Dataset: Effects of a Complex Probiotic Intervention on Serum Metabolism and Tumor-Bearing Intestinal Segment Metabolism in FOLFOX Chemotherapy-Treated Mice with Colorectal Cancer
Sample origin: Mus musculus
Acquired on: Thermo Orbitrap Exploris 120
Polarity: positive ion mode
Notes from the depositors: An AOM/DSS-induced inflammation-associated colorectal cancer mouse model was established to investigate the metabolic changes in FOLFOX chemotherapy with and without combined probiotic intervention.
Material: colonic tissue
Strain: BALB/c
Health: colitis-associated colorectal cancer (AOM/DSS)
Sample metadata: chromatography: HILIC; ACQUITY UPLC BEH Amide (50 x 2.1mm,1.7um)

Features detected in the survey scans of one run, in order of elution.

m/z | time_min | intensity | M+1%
316.690 | 4.75 | 3.9e5 | -
259.957 | 4.75 | 1.7e5 | -
627.201 | 4.76 | 2.4e5 | -
396.832 | 4.76 | 1.9e5 | -
133.097 | 4.77 | 1.3e6 | 6
278.880 | 4.77 | 3.5e5 | -
300.683 | 4.77 | 3.3e5 | 26
451.240 | 4.77 | 3.2e5 | 90
132.077 | 4.79 | 1.0e6 | -
480.777 | 4.79 | 4.0e5 | 60
116.070 | 4.80 | 2.0e6 | 5
262.907 | 4.80 | 4.1e5 | -
106.086 | 4.80 | 3.0e5 | -
295.078 | 4.80 | 1.9e5 | -
175.101 | 4.80 | 1.7e5 | -
317.060 | 4.80 | 1.6e5 | -
213.075 | 4.80 | 1.4e5 | -
328.695 | 4.81 | 1.6e6 | 32
197.101 | 4.81 | 5.4e5 | -
175.131 | 4.81 | 3.0e5 | -
364.873 | 4.82 | 1.7e5 | 75
546.806 | 4.84 | 2.2e5 | 61
175.102 | 4.84 | 1.5e5 | -
205.154 | 4.84 | 1.5e5 | -
158.092 | 4.86 | 2.2e6 | -
189.134 | 4.86 | 2.0e6 | 9
561.285 | 4.86 | 2.8e5 | 65
309.165 | 4.86 | 2.1e5 | -
176.116 | 4.87 | 1.3e6 | 4
130.086 | 4.87 | 1.1e6 | 6
301.152 | 4.87 | 5.5e5 | -
84.081 | 4.87 | 4.7e5 | -
364.202 | 4.87 | 4.4e5 | -
115.086 | 4.87 | 3.0e5 | -
169.094 | 4.87 | 2.3e5 | -
157.108 | 4.87 | 2.2e5 | -
325.160 | 4.89 | 5.0e5 | 14
305.186 | 4.89 | 3.1e5 | -
222.001 | 4.89 | 1.9e5 | -
704.840 | 4.89 | 1.6e5 | 84
159.095 | 4.89 | 1.5e5 | -
112.087 | 4.89 | 1.3e5 | -
185.115 | 4.90 | 2.7e5 | -
252.163 | 4.90 | 2.1e5 | 35
272.171 | 4.90 | 1.5e5 | -
110.071 | 4.91 | 5.0e5 | -
130.097 | 4.91 | 1.8e5 | -
175.137 | 4.91 | 1.4e5 | -
514.292 | 4.93 | 3.0e5 | 49
434.741 | 4.93 | 2.4e5 | 50
491.762 | 4.94 | 3.2e5 | 51
916.276 | 4.94 | 2.0e5 | 97
240.110 | 4.94 | 1.9e5 | -
343.196 | 4.94 | 1.3e5 | 58
916.388 | 4.95 | 2.2e5 | -
427.733 | 4.95 | 1.9e5 | 57
916.721 | 4.95 | 1.8e5 | -
1030.810 | 4.95 | 1.5e5 | 76
149.023 | 4.96 | 1.9e5 | -
916.165 | 4.96 | 1.6e5 | 158
385.716 | 4.96 | 1.5e5 | -
1030.935 | 4.96 | 1.5e5 | -
161.128 | 4.97 | 1.7e6 | 7
144.102 | 4.97 | 2.2e5 | -
233.642 | 4.97 | 2.1e5 | -
484.754 | 4.97 | 1.8e5 | 39
230.634 | 4.97 | 1.6e5 | -
427.254 | 4.97 | 1.5e5 | -
260.147 | 4.97 | 1.3e5 | -
157.080 | 4.98 | 6.3e5 | 14
273.653 | 4.98 | 5.4e5 | -
102.055 | 4.98 | 1.5e5 | -
146.081 | 4.99 | 1.7e5 | -
92.070 | 4.99 | 1.5e5 | -
298.187 | 5.03 | 2.8e5 | -
175.110 | 5.04 | 2.9e5 | -
375.704 | 5.04 | 1.3e5 | -
357.249 | 5.05 | 2.1e6 | 17
208.155 | 5.05 | 3.1e5 | -
179.128 | 5.05 | 1.6e5 | -
323.205 | 5.05 | 1.6e5 | -
175.143 | 5.06 | 7.8e5 | -
243.157 | 5.08 | 2.8e5 | 26
186.123 | 5.08 | 1.5e5 | -
99.055 | 5.09 | 1.7e5 | -
294.682 | 5.09 | 1.4e5 | -
188.176 | 5.10 | 1.6e6 | 10
316.198 | 5.10 | 1.6e5 | -
369.249 | 5.11 | 1.4e6 | 19
151.061 | 5.11 | 3.6e5 | -
185.128 | 5.11 | 1.7e5 | -
74.060 | 5.13 | 4.7e5 | -
226.180 | 5.13 | 3.2e5 | -
126.055 | 5.13 | 2.4e5 | -
251.166 | 5.13 | 2.1e5 | 29
139.050 | 5.13 | 2.0e5 | -
244.190 | 5.13 | 1.8e5 | -
122.081 | 5.15 | 1.1e6 | -
228.196 | 5.15 | 5.0e5 | 14
152.070 | 5.15 | 4.8e5 | 8
151.625 | 5.15 | 3.7e5 | 18
300.891 | 5.15 | 2.7e5 | -
308.188 | 5.15 | 1.6e5 | -
131.081 | 5.15 | 1.6e5 | -
279.677 | 5.15 | 1.6e5 | -
279.159 | 5.15 | 1.5e5 | -
276.196 | 5.16 | 5.0e5 | 19
288.253 | 5.16 | 2.7e5 | 17
166.086 | 5.17 | 2.6e5 | -
316.865 | 5.17 | 2.1e5 | -
214.180 | 5.17 | 1.3e5 | -
179.118 | 5.18 | 4.1e5 | 12
123.055 | 5.18 | 2.2e5 | -
142.948 | 5.19 | 7.1e5 | -
158.922 | 5.19 | 4.3e5 | -
616.177 | 5.19 | 3.6e5 | 46
136.062 | 5.19 | 1.9e5 | -
202.180 | 5.19 | 1.4e5 | -
220.925 | 5.20 | 4.0e5 | -
159.168 | 5.20 | 3.8e5 | -
97.076 | 5.22 | 1.3e6 | 6
111.091 | 5.22 | 3.3e5 | -
219.174 | 5.22 | 2.0e5 | -
180.904 | 5.23 | 2.8e5 | -
236.899 | 5.23 | 2.3e5 | -
120.081 | 5.24 | 4.2e5 | 10
137.107 | 5.24 | 2.8e5 | 10
151.123 | 5.24 | 2.1e5 | -
191.154 | 5.24 | 1.8e5 | -
164.930 | 5.25 | 3.2e5 | -
165.138 | 5.25 | 2.5e5 | 14
144.982 | 5.27 | 1.1e6 | -
89.107 | 5.27 | 7.1e5 | -
177.138 | 5.27 | 2.4e5 | 15
246.922 | 5.27 | 1.3e5 | -
106.065 | 5.28 | 1.4e5 | -
72.081 | 5.29 | 1.0e6 | -
146.980 | 5.29 | 5.7e5 | -
146.165 | 5.31 | 3.9e5 | 8
322.910 | 5.42 | 1.9e5 | 16
130.159 | 5.44 | 9.4e5 | 8
260.212 | 5.46 | 1.9e5 | 20
338.884 | 5.46 | 1.8e5 | -
246.196 | 5.48 | 1.6e5 | 19
74.096 | 5.69 | 2.1e6 | -
83.060 | 5.88 | 1.9e6 | -
83.060 | 5.96 | 1.9e6 | -
